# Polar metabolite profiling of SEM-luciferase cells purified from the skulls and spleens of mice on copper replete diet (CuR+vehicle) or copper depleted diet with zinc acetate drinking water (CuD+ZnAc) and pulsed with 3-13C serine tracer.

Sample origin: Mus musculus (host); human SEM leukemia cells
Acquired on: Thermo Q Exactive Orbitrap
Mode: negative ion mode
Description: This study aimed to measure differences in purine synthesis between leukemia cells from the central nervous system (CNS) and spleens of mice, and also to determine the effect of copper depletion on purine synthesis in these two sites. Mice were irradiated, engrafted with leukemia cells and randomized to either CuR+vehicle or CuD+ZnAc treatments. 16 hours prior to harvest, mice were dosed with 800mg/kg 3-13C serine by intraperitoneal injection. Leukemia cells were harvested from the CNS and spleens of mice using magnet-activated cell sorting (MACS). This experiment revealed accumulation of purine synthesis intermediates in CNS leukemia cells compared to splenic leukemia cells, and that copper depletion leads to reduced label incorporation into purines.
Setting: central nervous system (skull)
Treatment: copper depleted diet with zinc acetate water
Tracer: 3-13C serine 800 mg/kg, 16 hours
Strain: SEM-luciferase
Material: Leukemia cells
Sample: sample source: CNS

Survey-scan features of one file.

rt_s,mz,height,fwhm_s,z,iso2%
174,414.921,1.3e6,5,-,-
174,167.959,1.2e6,15,-,-
174,183.971,1.0e6,13,-,-
174,308.961,9.0e5,11,-,-
174,213.467,9.0e5,15,-,-
175,128.964,4.0e6,18,-,-
175,618.958,3.7e6,71,-,-
175,168.967,2.2e6,20,-,-
175,171.962,1.5e6,14,-,-
177,293.969,3.7e6,24,-,-
177,153.990,1.3e6,6,-,-
177,216.934,1.2e6,15,-,-
177,97.983,1.2e6,13,-,-
178,185.961,2.2e6,18,-,-
178,291.950,1.2e6,15,-,-
179,109.987,1.7e6,16,-,-
180,844.898,2.6e6,10,-,-
180,372.959,1.9e6,6,-,-
181,306.968,3.8e6,11,-,-
181,590.281,2.6e6,9,-,-
181,80.981,1.5e6,21,-,-
182,111.986,3.2e6,47,-,-
184,141.956,3.7e6,10,-,-
184,201.997,1.7e6,15,-,-
185,261.990,3.2e6,39,-,-
185,105.022,3.1e6,24,-,-
185,814.922,2.4e6,21,-,-
185,395.016,2.0e6,10,-,-
185,81.976,1.6e6,10,-,-
185,78.906,1.5e6,16,-,-
186,91.717,2.4e6,16,-,-
186,111.991,1.8e6,19,-,-
186,202.014,1.5e6,14,-,-
187,257.956,3.3e6,15,-,-
187,153.989,3.0e6,19,-,-
187,589.778,2.9e6,10,1,-
187,170.980,2.7e6,22,-,-
187,241.975,2.0e6,9,-,-
188,395.182,2.5e6,15,-,-
189,138.992,3.7e6,14,-,-
190,192.979,3.4e6,73,-,-
190,98.991,3.1e6,42,-,-
190,184.979,2.1e6,10,-,-
190,305.979,1.8e6,7,-,-
190,215.988,1.6e6,14,-,-
192,138.991,4.0e6,11,-,-
193,233.978,3.1e6,22,-,-
193,795.942,2.9e6,17,-,-
193,168.046,2.6e6,18,-,-
193,174.015,2.4e6,24,-,-
194,590.279,2.6e6,6,-,-
195,84.976,3.4e6,65,-,-
195,176.984,3.3e6,25,-,-
196,262.989,3.4e6,18,-,-
198,576.770,4.0e6,25,-,-
198,394.754,3.5e6,26,-,-
198,139.982,3.0e6,41,-,-
200,173.007,3.9e6,69,-,-
200,220.974,3.6e6,41,-,-
201,202.006,2.0e6,7,-,-
202,139.023,3.0e6,88,-,-
202,257.952,2.7e6,13,-,-
204,259.964,3.4e6,16,-,-
204,218.975,1.9e6,5,-,-
205,168.046,3.0e6,8,-,-
205,219.983,2.9e6,34,-,-
205,170.980,2.3e6,7,-,-
206,156.002,3.3e6,45,-,-
208,170.992,2.8e6,41,-,-
208,153.990,2.7e6,26,-,-
210,222.983,2.5e6,9,-,-
210,395.943,2.3e6,13,-,-
210,78.906,1.9e6,14,-,-
211,201.997,2.2e6,18,-,-
212,813.927,4.0e6,26,-,-
213,178.988,3.3e6,55,-,-
213,91.717,3.1e6,15,-,-
216,262.984,2.7e6,10,-,-
216,247.978,2.0e6,8,-,-
217,154.004,4.0e6,11,-,-
217,200.014,3.9e6,97,-,-
219,189.980,3.8e6,60,-,-
219,94.996,2.6e6,21,-,-
220,576.770,3.7e6,7,-,-
220,261.990,3.0e6,15,-,-
224,174.015,2.5e6,10,-,-
224,214.996,2.4e6,6,-,-
225,257.956,3.5e6,8,-,-
227,154.996,4.0e6,9,-,-
229,220.974,2.9e6,30,-,-
231,197.983,3.7e6,10,-,-
232,229.017,3.7e6,30,-,-
232,257.952,3.4e6,9,-,-
232,241.975,2.7e6,13,-,-
233,243.986,3.4e6,24,-,-
233,230.995,2.9e6,38,-,-
233,156.996,2.6e6,20,-,-
234,258.016,2.7e6,11,-,-
235,232.986,4.0e6,77,-,-
235,141.985,3.6e6,25,-,-
